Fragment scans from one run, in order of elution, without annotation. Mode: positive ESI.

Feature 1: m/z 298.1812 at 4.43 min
m (10–30 %) | 152.070; 167.090; 178.090; 206.130; 271.147; 286.168; 296.154
s (> 30 %) | 83.086; 126.092; 166.088; 180.105; 272.151; 285.163

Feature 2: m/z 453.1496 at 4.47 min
w (≤ 10 %) | 153.073; 163.054; 178.077; 179.080; 181.085; 183.033; 191.072; 192.070; 201.044; 205.080; 219.055; 236.103
m (10–30 %) | 180.083; 190.066; 206.085; 208.096; 235.099
s (> 30 %) | 207.092

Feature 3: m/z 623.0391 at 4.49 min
w (≤ 10 %) | 301.157; 331.955; 343.171; 351.962; 413.978; 469.252; 594.336
m (10–30 %) | 344.174; 393.973; 415.973; 455.987; 475.993; 541.008; 558.017; 593.335
s (> 30 %) | 468.250; 477.990; 540.007; 623.032

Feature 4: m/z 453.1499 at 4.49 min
w (≤ 10 %) | 147.056; 153.071; 168.111; 179.083; 180.062; 181.083; 192.070; 193.075; 201.046; 219.056; 236.103; 239.064
m (10–30 %) | 178.080; 180.084; 190.066; 191.071; 206.085; 208.097; 235.096
s (> 30 %) | 207.093

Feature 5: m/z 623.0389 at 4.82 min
w (≤ 10 %) | 269.937; 289.945; 331.954; 351.963; 353.960; 413.979; 415.974; 457.986; 541.008
m (10–30 %) | 393.968; 455.986; 475.992; 477.990; 558.017
s (> 30 %) | 540.006; 623.032

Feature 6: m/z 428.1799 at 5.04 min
w (≤ 10 %) | 144.027; 153.070; 178.070; 179.073; 181.085; 190.066; 191.070; 193.083; 196.076; 205.078; 209.098; 235.099; 241.077; 258.104
m (10–30 %) | 173.067; 180.082; 192.079; 206.085; 208.096
s (> 30 %) | 207.093

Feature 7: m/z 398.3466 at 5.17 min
w (≤ 10 %) | 98.096
s (> 30 %) | 398.345

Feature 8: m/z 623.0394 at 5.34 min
w (≤ 10 %) | 289.944; 290.927; 331.956; 351.959; 353.959; 373.965; 457.984; 478.977; 541.010
m (10–30 %) | 393.970; 413.977; 415.973; 455.989; 475.995; 558.016
s (> 30 %) | 477.991; 540.006; 623.033

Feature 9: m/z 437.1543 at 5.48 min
w (≤ 10 %) | 140.050; 163.055; 167.073; 179.082; 181.085; 185.048; 203.059; 205.077; 236.103
m (10–30 %) | 153.071; 178.078; 191.072; 192.070; 206.085; 208.095; 235.099
s (> 30 %) | 180.082; 190.066; 207.093

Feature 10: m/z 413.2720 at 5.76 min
s (> 30 %) | 80.943; 105.075; 159.117; 161.134; 253.197; 266.005; 271.207; 396.329

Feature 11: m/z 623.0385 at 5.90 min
w (≤ 10 %) | 125.993; 290.926; 291.941; 331.957; 351.961; 353.956; 395.969; 413.977; 415.976; 457.983; 541.010; 559.021
m (10–30 %) | 393.972; 455.988; 475.997; 477.989; 558.017
s (> 30 %) | 540.007; 623.030

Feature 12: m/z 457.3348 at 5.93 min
w (≤ 10 %) | 123.042; 173.078; 209.085; 253.189; 415.278
s (> 30 %) | 413.266; 414.275

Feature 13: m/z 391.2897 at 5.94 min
m (10–30 %) | 95.086; 105.071; 107.086; 109.102; 119.086; 121.102; 133.102; 147.118; 159.118; 161.133; 187.149; 215.181; 227.180; 310.261; 337.253
s (> 30 %) | 145.102; 149.133; 199.149; 201.165; 213.165; 309.258; 355.264

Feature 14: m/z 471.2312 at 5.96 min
w (≤ 10 %) | 82.944; 240.871; 447.240
m (10–30 %) | 80.948; 413.263; 436.250
s (> 30 %) | 435.249

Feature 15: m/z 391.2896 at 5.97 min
m (10–30 %) | 95.086; 105.071; 107.086; 119.086; 121.102; 133.102; 147.117; 159.118; 161.133; 173.133; 185.133; 201.165; 213.166; 227.179; 310.264; 337.252
s (> 30 %) | 145.102; 149.133; 199.149; 215.181; 309.257; 355.263

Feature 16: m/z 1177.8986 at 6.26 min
w (≤ 10 %) | 359.285; 393.304; 767.583; 768.576; 788.596
m (10–30 %) | 358.281; 376.291; 787.595
s (> 30 %) | 357.280; 375.291; 785.593; 786.593

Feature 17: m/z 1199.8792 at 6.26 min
w (≤ 10 %) | 433.294; 434.291; 810.578
m (10–30 %) | 416.287; 809.575
s (> 30 %) | 415.283; 807.572; 808.581

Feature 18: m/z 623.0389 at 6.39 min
w (≤ 10 %) | 289.943; 331.953; 393.971; 415.970; 416.969; 455.987; 457.982; 478.981; 559.018
m (10–30 %) | 413.978; 475.998; 477.990; 541.011; 558.016
s (> 30 %) | 540.005; 623.032

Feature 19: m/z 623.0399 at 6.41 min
w (≤ 10 %) | 289.942; 331.960; 351.960; 457.984; 541.008
m (10–30 %) | 393.972; 413.977; 415.974; 455.992; 475.997; 558.018
s (> 30 %) | 477.990; 540.007

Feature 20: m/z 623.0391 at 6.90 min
w (≤ 10 %) | 289.942; 311.946; 331.954; 351.959; 353.954; 559.019
m (10–30 %) | 393.971; 413.976; 415.974; 455.989; 475.992; 541.008
s (> 30 %) | 477.988; 540.004; 558.019; 623.033

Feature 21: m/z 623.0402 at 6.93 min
w (≤ 10 %) | 125.992; 290.930; 291.941; 331.957; 351.964; 416.961; 457.978; 478.993; 541.010
m (10–30 %) | 393.972; 413.977; 415.974; 455.985; 475.992; 558.019
s (> 30 %) | 477.992; 540.005

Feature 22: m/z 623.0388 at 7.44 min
w (≤ 10 %) | 125.991; 269.936; 331.957; 351.964; 413.979; 457.984; 478.989; 559.023
m (10–30 %) | 393.971; 415.973; 455.986; 475.997; 541.011; 558.014
s (> 30 %) | 477.990; 540.007; 623.033

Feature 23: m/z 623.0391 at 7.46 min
w (≤ 10 %) | 125.992; 331.956; 351.962; 353.957; 413.979; 415.973; 457.987; 541.007
m (10–30 %) | 393.970; 455.989; 475.994; 477.990; 558.018
s (> 30 %) | 540.006; 623.032

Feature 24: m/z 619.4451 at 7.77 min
w (≤ 10 %) | 287.946; 289.946; 291.943; 292.915; 331.953; 333.954; 351.964; 373.970; 395.962; 413.980; 415.976; 457.996; 478.980; 540.999; 559.025
m (10–30 %) | 393.972; 455.990; 475.994; 558.018; 619.437
s (> 30 %) | 477.990; 540.007

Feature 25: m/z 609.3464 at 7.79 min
w (≤ 10 %) | 167.069; 181.063; 200.954; 207.096; 223.097; 235.131; 461.208
m (10–30 %) | 607.327
s (> 30 %) | 609.338

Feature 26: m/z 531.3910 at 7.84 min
w (≤ 10 %) | 82.945; 123.041; 125.022; 137.058; 343.240
s (> 30 %) | 531.389

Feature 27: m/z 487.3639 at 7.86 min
w (≤ 10 %) | 135.044; 137.058; 181.082; 236.136
m (10–30 %) | 123.044; 236.792
s (> 30 %) | 487.360

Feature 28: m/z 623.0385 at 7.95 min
w (≤ 10 %) | 290.930; 331.954; 349.964; 351.958; 353.958; 413.978; 415.975; 416.958; 457.985; 541.010
m (10–30 %) | 393.974; 455.987; 475.991
s (> 30 %) | 477.990; 540.007; 558.015; 623.033

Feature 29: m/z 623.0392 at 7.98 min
w (≤ 10 %) | 291.941; 331.953; 351.963; 373.965; 413.975; 416.961; 478.991; 541.010
m (10–30 %) | 393.968; 415.973; 455.991; 475.994; 477.991; 558.020
s (> 30 %) | 540.007; 623.031

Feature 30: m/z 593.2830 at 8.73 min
w (≤ 10 %) | 123.041; 184.893; 211.092; 237.113; 323.151; 339.145; 349.165; 461.248; 530.418; 534.261; 591.259
m (10–30 %) | 533.260
s (> 30 %) | 593.277

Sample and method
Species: Homo sapiens
Mass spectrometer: maXis
Material: feces
Clinical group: Crohn's disease
Project: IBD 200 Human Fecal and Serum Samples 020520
